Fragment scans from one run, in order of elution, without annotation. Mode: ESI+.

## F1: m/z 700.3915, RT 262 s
M/Z  I
111.0410  4
139.0508  3
174.0544  3
179.1449  4
233.1511  4
240.1287  3
259.0912  5
284.2072  14
286.1789  100
287.1807  20
288.1643  3
437.1933  5
554.1400  4
620.3149  3

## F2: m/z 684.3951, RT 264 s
M/Z  I
270.1844  100
271.1907  19
272.2022  94
273.2034  15

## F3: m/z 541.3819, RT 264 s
M/Z  I
270.1861  100
271.1895  12
272.2024  83
273.2040  12

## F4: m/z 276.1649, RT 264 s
M/Z  I
147.0673  7
159.0722  13
160.0740  16
161.0761  8
172.0759  5
173.0787  5
174.0845  3
175.0632  53
176.0641  5
188.0734  21
189.0784  5
273.2043  53
274.1889  100

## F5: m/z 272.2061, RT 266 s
M/Z  I
159.0695  44
160.0724  4
168.0810  3
172.0768  23
173.0822  4
175.0645  2
184.0771  24
185.0835  11
186.0907  5
198.0909  2
270.1875  30
272.2035  100

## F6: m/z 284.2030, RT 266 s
M/Z  I
146.0630  15
156.0795  11
158.0609  15
159.0691  100
160.0750  20
170.0972  10
172.0753  58
173.0808  16
174.0571  15
175.0643  36
184.0749  56
185.0838  10
186.0887  22
188.0720  12
198.0897  39
210.1017  11
240.1399  10
284.1999  99

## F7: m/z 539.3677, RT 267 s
M/Z  I
270.1866  100
271.1901  12
272.2021  22

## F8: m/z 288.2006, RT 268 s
M/Z  I
158.0598  5
159.0682  50
160.0728  5
162.0552  10
172.0770  20
173.0836  4
175.0611  4
176.0727  2
184.0783  2
186.0911  15
187.0928  2
198.0923  3
199.0971  2
200.1071  3
214.1222  3
270.1873  3
286.1763  2
288.1985  100

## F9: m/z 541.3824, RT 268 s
M/Z  I
270.1870  52
271.1892  8
272.2025  100
273.2051  11

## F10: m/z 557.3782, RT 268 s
M/Z  I
90.9770  3
172.8288  3
270.1826  39
271.1846  5
272.2028  100
273.2056  14
284.2031  18
285.1967  4
288.1953  86
289.1952  9
325.1793  3
426.2338  3

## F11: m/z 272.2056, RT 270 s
M/Z  I
159.0693  38
160.0727  4
168.0805  2
172.0765  19
173.0819  4
175.0624  2
184.0757  13
185.0817  6
186.0899  3
270.1858  14
272.2023  100

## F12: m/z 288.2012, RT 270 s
M/Z  I
158.0595  5
159.0688  56
160.0713  3
162.0554  11
163.0588  2
172.0768  15
173.0824  2
175.0615  3
176.0692  2
186.0917  14
187.0970  3
200.1063  2
270.1858  3
288.1987  100

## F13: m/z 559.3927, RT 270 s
M/Z  I
159.0656  4
162.0583  4
270.1845  46
271.1940  7
272.2020  100
273.2077  18
288.1964  98
289.1975  12

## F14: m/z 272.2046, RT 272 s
M/Z  I
130.0688  1
158.0610  2
159.0684  29
160.0733  3
168.0806  3
172.0769  18
173.0821  4
175.0631  4
184.0760  19
185.0829  7
186.0838  4
188.0679  2
198.0901  2
270.1863  21
272.2022  100

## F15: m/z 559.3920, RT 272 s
M/Z  I
162.0544  9
211.1368  6
219.2242  8
261.2401  7
270.1848  47
271.1924  9
272.1995  100
273.1988  8
284.2032  6
287.2091  10
288.1968  65
289.1974  22
300.2116  6
345.2025  9
406.1454  7
409.3115  9
453.9093  6
556.2568  9

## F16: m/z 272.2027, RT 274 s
M/Z  I
130.0652  2
146.0611  3
159.0681  43
160.0729  7
168.0823  2
172.0752  29
173.0794  5
174.0821  2
175.0632  6
184.0765  30
185.0827  12
186.0683  4
188.0674  4
198.0930  2
270.1877  27
272.2005  100

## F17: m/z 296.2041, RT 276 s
M/Z  I
102.9658  11
159.0697  100
160.0679  13
169.0788  7
172.0730  63
173.0840  7
184.0766  18
185.0849  18
186.0911  19
196.0690  8
197.0789  6
198.0887  15
199.0973  11
200.1129  8
211.0929  10
212.1043  6
245.0066  8
296.2051  55

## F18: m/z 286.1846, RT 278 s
M/Z  I
130.0613  7
146.0596  33
147.0735  10
159.0667  35
160.0781  19
162.0568  12
172.0760  9
173.0813  8
174.0554  13
175.0621  77
176.0712  16
184.0753  34
185.0802  10
186.0831  15
188.0695  18
198.0897  16
284.1998  78
286.1867  100

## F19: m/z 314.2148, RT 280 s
M/Z  I
158.0611  16
159.0668  62
160.0746  14
172.0759  42
173.0802  14
174.0557  19
175.0637  17
183.0711  10
184.0755  52
185.0846  13
188.0696  10
196.0792  11
198.0898  10
200.1056  12
216.1039  18
296.1989  11
312.1962  10
314.2110  100

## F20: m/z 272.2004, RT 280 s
M/Z  I
107.0739  3
146.0588  9
159.0678  21
160.0661  7
162.0582  4
172.0730  26
173.0859  6
175.0628  32
184.0746  27
185.0846  10
186.0789  11
187.0562  4
188.0738  8
198.0928  3
200.0745  3
211.1178  3
270.1855  25
272.1980  100

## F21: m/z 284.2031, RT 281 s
M/Z  I
129.0745  4
146.0639  9
147.0699  4
159.0675  32
172.0764  17
173.0875  6
174.0581  6
175.0631  24
184.0741  42
185.0829  25
186.0606  17
198.0915  13
199.0950  4
201.8765  4
211.0900  3
228.1276  4
244.1388  4
284.2006  100

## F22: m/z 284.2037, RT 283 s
M/Z  I
146.0540  2
147.0700  4
159.0682  36
160.0765  5
168.0775  3
172.0765  28
173.0789  6
174.0594  5
175.0610  15
183.0734  2
184.0761  32
185.0826  24
186.0808  9
187.0900  2
188.0738  8
198.0907  9
222.2448  2
284.2016  100

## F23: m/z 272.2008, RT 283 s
M/Z  I
147.9835  4
159.0687  33
160.0718  8
170.0662  3
172.0730  13
173.0810  7
174.0879  5
175.0587  7
176.0699  3
184.0762  25
185.0829  10
186.0808  10
198.0910  3
202.0760  3
228.1752  3
230.1919  3
270.1824  25
272.1983  100

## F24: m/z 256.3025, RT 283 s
M/Z  I
158.0668  7
172.0837  8
174.0543  6
175.0605  16
185.0819  7
186.0546  22
192.0642  9
223.1294  7
234.9354  12
256.3028  100

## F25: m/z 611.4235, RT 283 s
M/Z  I
172.0713  5
256.1956  6
286.1685  5
288.1983  26
296.1995  17
297.1997  6
298.2163  100
299.2182  22
306.1669  6
312.2012  5
313.2336  5
314.2119  68
315.2154  22
316.1962  6
347.1955  6
348.1928  6
395.6670  5
440.3769  6

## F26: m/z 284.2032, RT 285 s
M/Z  I
146.0580  6
147.0637  8
158.0648  3
159.0690  20
168.0811  6
172.0769  27
173.0803  4
174.0555  3
175.0615  13
184.0768  44
185.0806  32
186.0812  14
188.0714  6
196.0779  3
198.0964  7
199.0972  4
202.0844  3
284.2004  100

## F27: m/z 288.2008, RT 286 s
M/Z  I
146.0607  4
147.0675  5
159.0682  1
175.0644  41
176.0683  5
188.0719  9
189.0755  3
202.0880  1
286.2157  5
288.1999  100

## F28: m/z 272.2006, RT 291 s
M/Z  I
145.0600  13
146.0576  22
159.0700  43
160.0691  10
168.0778  8
170.0669  13
172.0761  37
175.0622  37
176.0706  27
184.0742  44
185.0805  26
186.0569  22
188.0674  34
200.0793  11
211.1466  9
241.1118  12
270.1848  39
272.2014  100

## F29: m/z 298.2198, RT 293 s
M/Z  I
130.0691  4
145.0523  8
159.0683  31
160.0706  6
172.0775  19
174.0582  5
175.0602  6
183.0715  7
184.0766  25
185.0867  9
186.0903  4
198.0878  9
199.0949  3
210.0936  16
211.1025  8
212.1090  5
296.2024  41
298.2188  100

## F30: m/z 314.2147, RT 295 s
M/Z  I
158.0568  9
159.0692  41
160.0721  9
162.0544  6
172.0755  23
173.0841  13
174.0556  12
176.0653  6
183.0693  7
184.0748  24
185.0824  11
186.0913  9
188.0723  9
198.0934  26
212.1093  9
240.1384  8
312.2307  76
314.2130  100

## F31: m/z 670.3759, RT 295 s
M/Z  I
129.0534  16
158.9915  14
171.0616  12
211.1275  14
287.1223  15
313.1317  13
315.1066  73
317.1219  13
319.1513  12
331.1539  13
332.1367  15
333.1173  17
381.2623  100
391.1606  21
409.1796  14
503.2416  42
527.3209  38
537.2301  16

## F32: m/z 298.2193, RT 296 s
M/Z  I
130.0648  2
159.0691  24
160.0747  11
162.0509  3
172.0767  19
173.0852  3
175.0656  4
184.0746  8
185.0823  5
186.0922  3
187.0977  4
198.0938  10
200.1019  4
210.0829  2
215.1200  3
233.9702  3
296.2042  3
298.2171  100

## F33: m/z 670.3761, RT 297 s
M/Z  I
153.1321  13
171.1325  32
185.0111  17
201.0759  17
211.1266  14
263.0413  23
315.1057  59
331.1467  15
333.1132  16
357.1816  13
373.1436  13
381.2615  100
391.1461  14
409.1763  14
503.2429  28
527.3234  37
537.2323  18
538.2240  16

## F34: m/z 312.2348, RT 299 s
M/Z  I
146.0578  12
159.0675  50
160.0730  12
172.0762  41
173.0798  12
174.0564  18
175.0617  51
176.0677  8
183.0649  9
184.0772  20
186.0831  10
188.0695  28
189.0768  9
198.0875  10
210.0936  6
212.1031  6
310.2159  47
312.2317  100

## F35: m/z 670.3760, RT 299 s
M/Z  I
157.0430  17
177.0018  32
185.0107  50
193.1260  16
217.0027  15
221.0306  16
239.0866  25
245.1165  16
246.0354  15
263.0359  22
276.9327  15
315.1069  100
317.1155  25
381.2620  79
475.2024  18
503.2403  68
527.3265  77
561.3059  18

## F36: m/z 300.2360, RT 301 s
M/Z  I
159.0685  27
160.0715  4
168.0820  2
172.0766  17
173.0823  3
184.0759  28
185.0833  13
186.0906  5
198.0921  3
298.2187  59
300.2336  100

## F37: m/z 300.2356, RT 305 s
M/Z  I
146.0670  2
159.0683  38
160.0752  4
168.0769  5
169.0827  1
172.0761  15
173.0806  3
175.0687  2
184.0772  18
185.0836  9
186.0901  6
199.0859  2
201.0808  1
214.1151  3
228.1438  1
298.2160  34
298.3487  2
300.2330  100

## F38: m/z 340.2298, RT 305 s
M/Z  I
156.0750  9
158.0572  13
159.0659  26
160.0767  13
172.0771  24
173.0804  10
184.0744  58
186.0677  15
192.0732  9
196.0798  22
198.0948  35
200.0750  11
212.1104  11
214.0829  20
230.1148  11
238.1293  22
322.2094  16
340.2257  100

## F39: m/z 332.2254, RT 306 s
M/Z  I
95.0834  4
110.0559  4
125.1049  4
175.0650  5
229.1424  8
242.1614  5
244.1737  11
256.1857  5
258.1483  11
270.1866  6
271.1904  16
276.1588  7
277.1553  7
286.2170  40
287.2135  8
314.2132  100
315.2104  11
332.2226  36

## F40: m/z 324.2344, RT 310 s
M/Z  I
146.0589  4
158.0615  2
159.0685  19
160.0728  8
172.0750  46
173.0863  8
183.0722  3
184.0761  26
185.0829  11
186.0893  4
198.0917  46
199.0993  6
200.1030  4
210.0943  4
214.1255  3
224.1040  3
254.1554  2
324.2316  100

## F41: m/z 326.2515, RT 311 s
M/Z  I
146.0591  1
159.0683  21
160.0759  7
168.0798  2
172.0766  37
173.0816  11
183.0681  2
184.0763  16
185.0810  8
186.0921  4
198.0922  21
199.0966  5
200.1025  2
210.0865  2
212.1109  1
324.2323  32
326.2479  100

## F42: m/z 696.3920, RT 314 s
M/Z  I
154.0383  13
171.1434  10
179.1453  16
185.0108  11
189.1519  11
239.1065  12
245.0368  15
315.1087  21
318.1267  10
339.2482  10
357.1832  15
372.1662  10
404.2596  11
407.2754  100
503.2543  15
537.2122  11
553.3420  26
693.4860  11

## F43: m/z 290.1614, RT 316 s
M/Z  I
95.0152  3
120.0462  4
123.9846  4
135.0663  3
148.0739  4
153.0273  4
175.0640  33
176.0639  7
188.0755  10
200.1060  4
203.0562  5
207.0631  4
221.0988  4
245.1047  15
263.1165  12
281.1385  5
288.1982  100

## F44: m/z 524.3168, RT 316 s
M/Z  I
153.1356  13
171.1348  24
185.0077  10
187.0555  9
211.1309  60
221.1080  11
245.0343  16
245.1078  20
263.0433  13
263.1160  31
281.1251  11
287.1146  15
305.1313  10
317.1322  10
357.1888  67
373.1624  11
381.2624  100
415.2337  9

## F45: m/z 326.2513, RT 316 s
M/Z  I
82.9202  7
140.1127  7
143.0706  9
158.0591  8
159.0652  14
160.0768  11
171.0739  8
172.0747  40
172.9799  9
173.0788  13
184.0770  13
190.0350  10
198.1021  9
199.0435  7
216.1023  7
252.1012  7
324.2339  39
326.2487  100

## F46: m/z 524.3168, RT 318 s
M/Z  I
85.0311  18
153.1276  18
171.1396  10
191.0243  11
203.0960  11
209.0466  10
211.1311  57
245.1057  19
263.0470  11
263.1191  27
305.1270  27
313.1209  11
357.1887  100
381.2636  77
391.1627  9
409.1779  10
415.2367  18
433.2564  16

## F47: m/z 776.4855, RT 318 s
M/Z  I
154.1330  14
171.1413  16
173.0049  16
219.0230  14
221.1060  14
227.1014  13
263.0469  19
263.1220  17
287.1174  13
305.1333  16
313.1396  13
409.1756  20
410.1726  18
543.2778  47
544.2892  19
561.2917  100
562.2963  37
585.3755  13

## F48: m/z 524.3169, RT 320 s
M/Z  I
85.0293  28
153.1314  15
169.0442  14
171.1420  38
185.0105  23
203.0246  14
211.1319  84
221.1143  16
245.0408  27
245.1024  23
263.0448  35
263.1205  16
287.1146  25
357.1938  93
381.2628  100
409.1735  37
415.2363  21
433.2478  14

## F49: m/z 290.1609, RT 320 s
M/Z  I
131.0592  3
147.0586  3
158.0669  3
162.0585  3
167.0319  3
169.0786  4
175.0627  49
176.0669  9
185.0799  4
188.0727  5
189.0428  7
203.0649  4
209.0856  6
227.0972  4
245.1088  17
263.1145  5
288.1976  100

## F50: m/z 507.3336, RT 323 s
M/Z  I
72.0481  7
85.0286  9
95.0896  9
97.0684  15
107.0873  16
116.0737  6
135.1182  50
153.1280  100
154.1310  21
171.1394  76
172.1389  15
181.1527  11
214.9884  6
270.1750  8
325.0644  7
382.6536  7
438.7602  7
443.2577  12

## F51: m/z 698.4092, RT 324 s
M/Z  I
85.0287  18
134.9997  16
153.1299  21
185.0116  34
199.1701  18
203.0286  20
211.1278  18
219.0169  17
245.0327  30
263.0495  19
305.1230  25
315.1066  100
391.1693  34
409.2973  74
503.2592  19
537.2194  24
555.3459  32
589.3207  33

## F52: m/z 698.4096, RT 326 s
M/Z  I
71.0492  16
129.0564  13
147.0644  14
181.1642  15
185.0108  17
203.0242  15
263.0435  29
297.1234  13
299.1154  13
315.1078  100
333.1090  15
391.0915  15
391.1703  14
409.1876  16
409.2876  86
503.2449  24
537.2166  20
555.3519  28

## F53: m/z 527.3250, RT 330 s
M/Z  I
129.0528  12
197.0785  8
211.1254  10
218.0928  8
244.1688  8
274.0862  10
300.0900  9
310.0941  12
313.0919  16
327.1233  9
357.1996  20
381.2567  8
382.2752  8
415.2456  8
416.2259  9
509.3167  100
510.3160  15
527.3289  51

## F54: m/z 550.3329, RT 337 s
M/Z  I
85.0284  9
135.1135  12
179.1458  16
187.0546  11
211.1277  74
221.1107  8
245.0302  9
263.0453  21
271.1247  10
287.1187  11
289.1452  11
329.1176  10
357.1881  59
391.1700  9
407.2765  100
408.2779  11
409.1745  27
459.2518  24

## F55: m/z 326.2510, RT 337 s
M/Z  I
159.0680  21
171.0316  4
172.0706  10
173.0848  6
184.0767  31
185.0264  5
185.0860  17
186.0844  8
189.0431  5
198.0917  5
203.0298  11
203.0889  6
221.1091  6
235.1000  5
271.1196  7
281.1268  5
289.1344  5
326.2493  100

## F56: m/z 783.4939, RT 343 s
M/Z  I
152.0742  6
166.9961  5
199.1687  9
281.1314  8
317.0691  8
353.2775  6
365.1934  27
369.1338  5
381.2716  12
383.2221  7
385.2506  6
391.0649  5
425.2125  100
426.2119  57
428.4334  5
438.1987  6
444.2504  5
632.9024  8

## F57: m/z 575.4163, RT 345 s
M/Z  I
116.0669  6
215.1007  7
276.1800  6
286.1945  5
308.0161  6
310.0833  6
313.3581  4
320.1646  8
321.1119  6
321.2503  5
344.0310  4
432.2161  5
503.2692  4
575.4121  100

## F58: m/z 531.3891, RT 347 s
M/Z  I
84.0442  10
111.0815  8
135.1182  8
146.0595  9
153.1262  20
171.1406  7
172.0841  9
181.1643  9
203.1743  8
242.1518  8
244.1794  11
299.1264  8
332.1245  10
353.2189  7
383.2794  8
387.3116  8
529.3616  10
531.3893  100

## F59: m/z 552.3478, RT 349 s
M/Z  I
85.0304  16
181.1629  35
187.0577  26
211.1320  46
213.1202  17
239.1638  31
273.1339  21
287.1208  21
298.3440  15
315.1394  17
317.1226  17
323.1598  17
357.1888  78
385.2173  40
409.1753  19
409.2930  100
425.2650  22
443.2700  32

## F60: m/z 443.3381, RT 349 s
M/Z  I
163.1478  3
177.1629  4
205.0318  3
219.1299  3
300.2959  4
311.3062  11
407.1737  4
443.3322  100

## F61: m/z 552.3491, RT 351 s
M/Z  I
153.1271  18
171.1360  24
181.1593  19
203.0259  24
211.1329  58
227.0983  18
239.1655  23
245.0315  27
263.0457  20
305.1280  23
331.1395  25
357.1876  94
385.2138  27
409.1753  30
409.2935  100
437.1947  20
443.2621  29
461.2841  20

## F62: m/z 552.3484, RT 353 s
M/Z  I
129.0536  19
164.1672  20
173.0020  18
211.1309  74
239.1665  38
245.1067  41
263.0361  16
273.1379  39
313.1380  20
331.1379  28
335.1516  19
357.1836  50
385.2202  45
409.1753  23
409.2950  100
505.3310  17
513.2857  18
550.6201  34

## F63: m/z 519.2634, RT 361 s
M/Z  I
121.0846  9
251.0495  27
251.1361  8
252.0602  6
257.0534  6
286.1834  7
307.1116  22
308.1121  10
363.1723  38
364.1756  12
366.1767  7
419.2328  10
463.2586  6
476.2859  10
492.2053  13
502.2253  8
517.3939  6
519.2589  100

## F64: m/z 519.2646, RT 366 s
M/Z  I
150.1393  5
161.0701  10
165.0829  7
195.1418  6
202.1034  7
205.0865  6
251.0421  33
261.1679  6
307.1095  33
308.1179  9
335.0578  6
363.1704  49
364.1752  18
437.2262  7
471.5270  6
475.2020  6
517.3589  7
519.2599  100

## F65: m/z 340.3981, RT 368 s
M/Z  I
98.9758  47
176.0785  51
185.0192  43
212.9703  62
217.0683  53
227.0311  45
229.1586  60
268.9088  57
271.1266  100
322.3351  43
334.1483  45

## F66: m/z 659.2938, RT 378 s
M/Z  I
159.0700  5
163.1475  5
267.1242  6
288.1925  6
311.2063  5
337.0257  4
361.1687  5
383.1522  4
391.1536  5
393.0847  5
395.0966  5
419.4181  4
440.0826  5
547.2889  7
581.2462  5
632.5024  5
657.3318  4
659.2872  100

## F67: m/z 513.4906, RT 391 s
M/Z  I
81.0731  6
89.0580  6
95.0861  16
99.1152  6
109.1004  15
171.1734  7
174.1550  6
225.1044  6
239.2349  45
245.1557  6
257.2461  100
258.2564  13
260.1742  6
275.2558  41
276.2614  8
341.1633  6
381.2482  6
511.3852  8

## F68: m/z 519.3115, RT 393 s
M/Z  I
93.0741  5
153.0899  7
243.1419  13
245.1956  5
274.1916  5
301.2901  5
303.2072  6
307.0484  5
314.2155  4
318.2507  4
327.1934  4
429.3048  7
463.2307  6
469.5075  5
475.7292  7
516.2729  7
517.4299  5
519.3069  100

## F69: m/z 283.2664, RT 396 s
M/Z  I
79.0542  8
83.0857  7
119.0850  15
121.1015  9
130.0790  7
133.0732  12
146.0551  7
158.1547  11
170.1076  7
175.0661  15
183.0682  17
186.0566  14
196.0774  8
226.0969  100
227.1017  24
238.1210  14
240.2898  8
266.1232  7

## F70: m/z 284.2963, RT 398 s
M/Z  I
93.0494  15
123.0844  16
146.0564  14
147.0697  13
165.0660  16
175.0629  67
176.0611  16
184.0718  23
186.0558  100
188.0755  32
189.0809  14
198.0930  24
200.0692  15
201.0872  21
202.0838  13
226.0970  33
282.1429  17
284.2986  63

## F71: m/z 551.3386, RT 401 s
M/Z  I
89.0600  33
164.9271  35
232.0816  37
284.2887  29
296.3322  38
298.3454  100
302.2537  35
326.3756  43
327.2167  31
331.1718  51
340.2107  34
379.1753  32
393.3755  29
407.3788  32
423.2647  33
505.3870  29
510.4435  29
533.3177  33

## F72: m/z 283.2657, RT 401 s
M/Z  I
160.0442  32
175.0598  17
186.0557  100
188.0721  64
200.0695  34
232.1592  30
240.2209  21

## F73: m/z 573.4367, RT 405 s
M/Z  I
116.1425  7
143.0629  8
163.1477  11
211.0905  10
217.1059  9
228.1370  8
230.0279  8
233.0831  10
254.1596  9
287.1831  11
329.1802  9
347.0999  10
359.1008  6
401.2021  8
485.3714  10
570.3541  9
573.4291  100

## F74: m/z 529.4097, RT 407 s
M/Z  I
107.0475  5
119.0869  6
141.0646  5
157.0825  5
184.0924  6
227.0788  4
229.1586  4
242.2205  5
244.1787  5
326.7670  4
342.1413  4
390.6871  9
487.3524  5
508.2854  4
527.4164  9
529.4064  100

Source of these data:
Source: Pseudomonas aeruginosa
Acquired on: microTOF LC
Preparation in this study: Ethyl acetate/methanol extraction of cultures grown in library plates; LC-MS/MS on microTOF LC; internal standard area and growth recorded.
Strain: PA14
Extract: ethyl acetate/methanol
Genotype: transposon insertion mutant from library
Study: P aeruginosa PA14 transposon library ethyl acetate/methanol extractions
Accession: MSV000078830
